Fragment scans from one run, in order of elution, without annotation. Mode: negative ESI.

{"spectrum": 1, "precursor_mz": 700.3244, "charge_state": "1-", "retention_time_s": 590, "MZ": [264.9933, 305.0019, 312.2675, 312.2921, 313.2955, 369.2998, 426.2778, 436.2412, 456.2689, 476.2760, 477.2854, 496.2812, 497.2836, 516.2885, 517.2872, 540.2764, 641.5728, 642.5756], "I": [24, 59, 24, 1000, 164, 45, 21, 20, 97, 95, 24, 137, 63, 117, 47, 31, 327, 73]}

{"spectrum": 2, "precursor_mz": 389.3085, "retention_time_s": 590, "MZ": [133.9959, 329.1553, 329.2904, 330.2930, 341.3396], "I": [650, 617, 767, 1000, 633]}

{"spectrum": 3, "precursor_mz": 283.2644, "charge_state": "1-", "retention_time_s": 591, "MZ": [168.4951, 283.2640], "I": [22, 1000]}

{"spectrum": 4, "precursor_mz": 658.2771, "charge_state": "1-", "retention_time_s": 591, "MZ": [284.2612, 312.2849, 312.2944, 313.2955, 611.3246], "I": [1000, 494, 554, 747, 458]}

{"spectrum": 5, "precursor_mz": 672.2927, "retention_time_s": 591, "MZ": [242.9983, 282.2785, 284.2608, 285.2654, 339.3260, 340.3315, 388.2171, 428.2426, 448.2491, 468.2442, 468.2550, 488.2574, 534.3544, 611.3328, 612.3137], "I": [74, 241, 1000, 179, 127, 96, 94, 83, 110, 123, 131, 133, 70, 68, 74]}

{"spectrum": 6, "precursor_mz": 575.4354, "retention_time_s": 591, "MZ": [241.2177, 333.2116, 334.2175, 575.4369], "I": [1000, 278, 78, 938]}

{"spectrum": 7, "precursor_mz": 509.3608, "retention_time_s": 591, "MZ": [126.9053, 183.0664, 299.2853], "I": [1000, 556, 514]}

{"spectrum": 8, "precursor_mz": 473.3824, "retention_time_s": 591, "MZ": [457.3475, 473.3864], "I": [142, 1000]}

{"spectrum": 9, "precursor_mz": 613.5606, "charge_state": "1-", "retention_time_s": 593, "MZ": [283.2640, 284.2669, 285.2708, 533.3514, 534.3548, 535.3416, 535.3531], "I": [1000, 164, 12, 27, 10, 19, 12]}

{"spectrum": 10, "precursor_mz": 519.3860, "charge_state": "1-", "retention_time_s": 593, "MZ": [387.2746, 473.3875, 474.3870, 475.3879], "I": [76, 1000, 259, 133]}

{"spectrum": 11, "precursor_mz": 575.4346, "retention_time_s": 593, "MZ": [241.2179, 242.2224, 333.2116, 334.2155, 365.1717, 575.4354], "I": [1000, 334, 431, 242, 160, 781]}

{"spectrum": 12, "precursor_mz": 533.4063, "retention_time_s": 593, "MZ": [126.9050, 219.0841, 387.2681, 473.3860, 474.3891, 475.3792, 475.3920], "I": [52, 25, 22, 1000, 326, 62, 47]}

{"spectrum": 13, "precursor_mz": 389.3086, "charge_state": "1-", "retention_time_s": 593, "MZ": [329.2798, 329.2929, 330.2888], "I": [1000, 903, 438]}

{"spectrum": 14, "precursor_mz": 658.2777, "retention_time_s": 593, "MZ": [284.2613, 312.2893, 408.2217], "I": [400, 1000, 312]}

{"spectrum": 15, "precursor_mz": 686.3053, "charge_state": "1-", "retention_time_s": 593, "MZ": [126.9063, 223.0262, 283.2631, 312.2908, 456.2690, 476.2755, 496.2821, 641.5739, 642.5749], "I": [260, 146, 139, 795, 156, 257, 219, 1000, 465]}

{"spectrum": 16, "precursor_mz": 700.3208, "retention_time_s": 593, "MZ": [126.9059, 300.9825, 305.0011, 312.2908, 312.6622, 313.2955, 314.2882, 426.2786, 456.2690, 476.2768, 477.2798, 496.2847, 516.2878, 517.4808, 540.2720, 541.2703, 641.5734, 642.5793], "I": [26, 26, 50, 1000, 27, 208, 26, 43, 62, 226, 70, 193, 233, 28, 50, 35, 545, 139]}

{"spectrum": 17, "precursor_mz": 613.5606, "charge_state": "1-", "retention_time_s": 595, "MZ": [283.2647, 284.2673, 285.2665, 285.2762, 533.3506, 534.3561], "I": [1000, 235, 10, 12, 20, 18]}

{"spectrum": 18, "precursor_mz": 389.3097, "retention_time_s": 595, "MZ": [329.2879, 330.2838], "I": [1000, 535]}

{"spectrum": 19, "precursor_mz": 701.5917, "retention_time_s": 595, "MZ": [126.9059, 264.9942, 312.2906, 313.2940, 325.0309, 426.2603, 456.2688, 476.2747, 477.2822, 496.2836, 497.2789, 516.2823, 517.2942, 540.2710, 641.5735, 641.6113, 642.5780, 643.5751], "I": [43, 54, 1000, 289, 35, 29, 41, 138, 68, 119, 48, 161, 43, 75, 697, 60, 306, 140]}

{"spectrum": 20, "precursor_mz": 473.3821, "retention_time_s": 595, "MZ": [473.3861], "I": [1000]}

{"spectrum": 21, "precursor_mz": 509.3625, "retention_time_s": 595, "MZ": [126.9057, 363.1803], "I": [1000, 661]}

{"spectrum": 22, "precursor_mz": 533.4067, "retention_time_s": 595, "MZ": [126.9046, 219.0871, 387.2580, 473.2545, 473.3843, 474.3896, 475.3616, 475.3822, 528.3431], "I": [60, 26, 24, 21, 1000, 381, 41, 84, 27]}

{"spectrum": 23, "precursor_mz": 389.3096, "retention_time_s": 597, "MZ": [329.2869], "I": [1000]}

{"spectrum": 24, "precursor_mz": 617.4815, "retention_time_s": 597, "MZ": [126.9039, 283.2636, 284.2668, 285.2721, 363.1849, 364.1857, 531.3727, 532.3749, 601.4501, 602.4514, 603.4436, 617.4866], "I": [139, 474, 411, 195, 896, 275, 1000, 160, 923, 422, 195, 495]}

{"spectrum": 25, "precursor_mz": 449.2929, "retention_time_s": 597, "MZ": [363.1863, 364.1893, 365.1736, 433.2635, 434.2630], "I": [1000, 304, 118, 427, 86]}

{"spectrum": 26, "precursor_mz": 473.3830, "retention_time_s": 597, "MZ": [457.3586, 473.3869], "I": [179, 1000]}

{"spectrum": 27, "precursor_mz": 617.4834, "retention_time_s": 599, "MZ": [283.2657, 284.2677, 285.2699, 285.2771, 363.1841, 364.1841, 531.3726, 532.3748, 533.3652, 601.4525, 602.4590, 617.4828], "I": [160, 117, 129, 166, 1000, 286, 889, 465, 129, 680, 646, 219]}

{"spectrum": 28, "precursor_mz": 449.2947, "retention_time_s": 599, "MZ": [363.1843, 364.1846, 365.1820, 433.2663, 434.2698], "I": [1000, 252, 114, 461, 199]}

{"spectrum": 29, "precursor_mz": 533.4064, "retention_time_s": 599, "MZ": [126.9057, 388.2768, 473.3852, 474.3868, 475.3614, 475.3863], "I": [52, 20, 1000, 567, 22, 78]}

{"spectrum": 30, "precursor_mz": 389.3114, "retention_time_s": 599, "MZ": [329.2923, 330.2907], "I": [1000, 394]}

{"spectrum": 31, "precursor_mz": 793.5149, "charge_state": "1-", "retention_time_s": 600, "MZ": [126.9057, 793.5133], "I": [30, 1000]}

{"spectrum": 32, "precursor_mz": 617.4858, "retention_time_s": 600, "MZ": [283.2664, 285.2736, 363.1858, 364.1861, 531.3762, 532.3768, 601.4496, 602.4553, 617.4888], "I": [177, 90, 1000, 286, 486, 202, 507, 332, 126]}

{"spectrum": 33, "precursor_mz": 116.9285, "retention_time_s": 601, "MZ": [100.9263, 116.9286], "I": [386, 1000]}

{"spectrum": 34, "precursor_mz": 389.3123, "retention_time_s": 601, "MZ": [329.2905, 330.2899], "I": [1000, 974]}

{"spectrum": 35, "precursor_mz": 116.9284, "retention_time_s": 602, "MZ": [100.9259, 116.9282], "I": [438, 1000]}

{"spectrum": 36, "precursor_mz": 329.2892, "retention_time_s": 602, "MZ": [236.1053, 283.2660, 311.2801, 313.2604, 329.2890], "I": [50, 216, 112, 118, 1000]}

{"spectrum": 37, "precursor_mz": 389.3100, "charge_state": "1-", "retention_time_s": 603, "MZ": [329.2915], "I": [1000]}

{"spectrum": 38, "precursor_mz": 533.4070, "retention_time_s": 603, "MZ": [126.9057, 219.0864, 387.2729, 473.2900, 473.3855, 474.3882, 475.3843], "I": [33, 19, 27, 22, 1000, 338, 69]}

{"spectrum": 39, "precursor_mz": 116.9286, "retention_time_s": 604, "MZ": [100.9270, 116.9285], "I": [492, 1000]}

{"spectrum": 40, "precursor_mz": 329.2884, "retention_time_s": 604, "MZ": [283.2649, 296.2463, 311.2687, 311.2799, 312.2775, 312.2892, 313.2551, 329.2883], "I": [210, 36, 52, 40, 43, 40, 158, 1000]}

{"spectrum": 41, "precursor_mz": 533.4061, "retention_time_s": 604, "MZ": [126.9048, 219.0881, 421.4442, 457.3542, 473.3460, 473.3856, 474.3887, 475.3930], "I": [47, 41, 16, 20, 21, 1000, 370, 66]}

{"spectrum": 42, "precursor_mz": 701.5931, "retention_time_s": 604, "MZ": [126.9038, 264.9899, 305.0034, 312.2915, 313.2957, 325.0021, 476.2759, 516.2930, 641.5735, 642.5751, 643.5801], "I": [36, 45, 44, 256, 82, 57, 50, 50, 1000, 479, 142]}

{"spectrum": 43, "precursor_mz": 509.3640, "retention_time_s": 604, "MZ": [155.0706], "I": [1000]}

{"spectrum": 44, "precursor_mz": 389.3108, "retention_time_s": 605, "MZ": [329.2873], "I": [1000]}

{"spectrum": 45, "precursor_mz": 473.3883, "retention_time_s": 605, "MZ": [126.9047, 387.2781, 473.3818], "I": [156, 130, 1000]}

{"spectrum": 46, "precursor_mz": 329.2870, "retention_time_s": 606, "MZ": [283.2561, 283.2668, 284.2716, 311.2833, 313.2579, 329.2881], "I": [52, 154, 27, 82, 61, 1000]}

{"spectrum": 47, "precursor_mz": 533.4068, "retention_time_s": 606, "MZ": [126.9054, 219.0867, 220.0906, 387.2731, 473.3853, 474.3879, 475.3842], "I": [89, 28, 24, 14, 1000, 307, 51]}

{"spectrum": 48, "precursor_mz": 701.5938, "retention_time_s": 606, "MZ": [312.2919, 313.2963, 436.2591, 457.2718, 476.2782, 496.2851, 516.2850, 641.5740, 642.5756, 643.5755], "I": [375, 55, 39, 48, 72, 42, 50, 1000, 463, 253]}

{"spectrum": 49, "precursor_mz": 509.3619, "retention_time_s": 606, "MZ": [126.9033, 433.2668], "I": [1000, 912]}

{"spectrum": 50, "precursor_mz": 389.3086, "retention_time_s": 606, "MZ": [329.2912], "I": [1000]}

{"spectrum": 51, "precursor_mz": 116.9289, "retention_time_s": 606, "MZ": [100.9261, 116.9285], "I": [259, 1000]}

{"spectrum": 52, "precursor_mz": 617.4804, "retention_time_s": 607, "MZ": [126.9063, 254.7455, 363.1833, 364.1900, 531.3738, 532.3731, 533.3815, 601.4537, 602.4528, 603.4519, 617.4818], "I": [214, 160, 1000, 372, 773, 492, 175, 779, 432, 151, 281]}

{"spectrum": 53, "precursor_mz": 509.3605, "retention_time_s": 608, "MZ": [318.9318], "I": [1000]}

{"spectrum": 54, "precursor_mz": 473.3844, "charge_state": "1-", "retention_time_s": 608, "MZ": [219.0891, 473.3861], "I": [139, 1000]}

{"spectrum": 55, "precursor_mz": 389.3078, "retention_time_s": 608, "MZ": [329.2877], "I": [1000]}

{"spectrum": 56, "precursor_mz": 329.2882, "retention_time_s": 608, "MZ": [220.1441, 283.2646, 311.2807, 312.2822, 313.2524, 314.2548, 329.2894], "I": [24, 108, 62, 40, 108, 25, 1000]}

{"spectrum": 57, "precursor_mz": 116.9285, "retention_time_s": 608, "MZ": [100.9261, 116.9289], "I": [348, 1000]}

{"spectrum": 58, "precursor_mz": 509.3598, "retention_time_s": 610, "MZ": [363.1899, 364.1882], "I": [784, 1000]}

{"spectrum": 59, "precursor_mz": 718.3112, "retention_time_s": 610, "MZ": [126.9054, 284.2935, 312.2902, 313.2970, 328.2904, 716.5004, 716.5165, 716.5441, 716.6094], "I": [193, 236, 1000, 224, 179, 107, 88, 84, 88]}

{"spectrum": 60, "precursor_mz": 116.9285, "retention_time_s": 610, "MZ": [100.9257, 116.9291], "I": [319, 1000]}

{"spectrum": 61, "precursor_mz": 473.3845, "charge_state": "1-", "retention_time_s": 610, "MZ": [298.7266, 473.3849], "I": [121, 1000]}

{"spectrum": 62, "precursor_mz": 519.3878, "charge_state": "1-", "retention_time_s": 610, "MZ": [112.9855, 219.0901, 473.3848, 474.3863, 475.3796], "I": [87, 102, 1000, 451, 65]}

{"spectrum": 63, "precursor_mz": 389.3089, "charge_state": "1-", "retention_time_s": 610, "MZ": [329.2892, 330.2922], "I": [1000, 302]}

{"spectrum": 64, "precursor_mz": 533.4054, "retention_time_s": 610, "MZ": [126.9054, 457.3539, 473.3472, 473.3849, 474.3886, 475.3876], "I": [45, 21, 13, 1000, 237, 41]}

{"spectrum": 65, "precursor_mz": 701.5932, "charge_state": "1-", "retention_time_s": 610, "MZ": [305.0042, 312.2912, 313.2918, 456.2675, 516.2809, 641.5724, 642.5377, 642.5760, 643.5720], "I": [31, 161, 38, 36, 45, 1000, 30, 584, 149]}

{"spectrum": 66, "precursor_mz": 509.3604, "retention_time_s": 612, "MZ": [433.2595, 465.2569], "I": [1000, 915]}

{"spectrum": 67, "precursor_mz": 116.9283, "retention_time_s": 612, "MZ": [100.9261, 116.9295], "I": [454, 1000]}

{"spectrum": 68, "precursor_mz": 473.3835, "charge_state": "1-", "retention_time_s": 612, "MZ": [219.0850, 457.3572, 473.3855], "I": [100, 84, 1000]}

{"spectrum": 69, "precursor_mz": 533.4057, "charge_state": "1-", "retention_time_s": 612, "MZ": [126.9048, 219.0895, 387.2740, 457.3576, 473.3854, 473.7482, 474.1872, 474.3882, 475.3869], "I": [50, 14, 23, 29, 1000, 12, 13, 290, 79]}

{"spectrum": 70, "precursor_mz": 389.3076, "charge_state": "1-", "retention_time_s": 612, "MZ": [329.2877], "I": [1000]}

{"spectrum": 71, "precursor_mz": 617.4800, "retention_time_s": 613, "MZ": [363.1848, 364.1864, 381.1934, 531.3748, 532.3713, 533.3729, 601.4485, 602.4534, 603.4415, 609.8322, 617.4762], "I": [701, 261, 104, 1000, 463, 111, 887, 532, 120, 100, 243]}

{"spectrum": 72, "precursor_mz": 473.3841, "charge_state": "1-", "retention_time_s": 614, "MZ": [219.0881, 457.3592, 473.3859], "I": [103, 65, 1000]}

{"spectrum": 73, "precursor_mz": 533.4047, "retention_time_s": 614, "MZ": [126.9044, 219.0901, 473.3849, 474.3874, 475.3838, 531.4741], "I": [40, 18, 1000, 362, 53, 13]}

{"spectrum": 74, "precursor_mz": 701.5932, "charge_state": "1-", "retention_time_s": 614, "MZ": [312.2927, 313.2931, 436.2637, 456.2725, 476.2775, 496.2812, 497.2896, 641.5739, 642.5753, 643.5762], "I": [265, 95, 38, 46, 75, 68, 30, 1000, 575, 113]}

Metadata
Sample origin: Asparagopsis taxiformis
Mass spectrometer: Bruker timsTOF
Sampling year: 2023
Material: gametophyte thalli
Time: Winter
Sample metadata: chromatography: Reversed phase; Phenomenex Kinetex C18 (50 x 2.1mm,1.7um); temp: 17
Title: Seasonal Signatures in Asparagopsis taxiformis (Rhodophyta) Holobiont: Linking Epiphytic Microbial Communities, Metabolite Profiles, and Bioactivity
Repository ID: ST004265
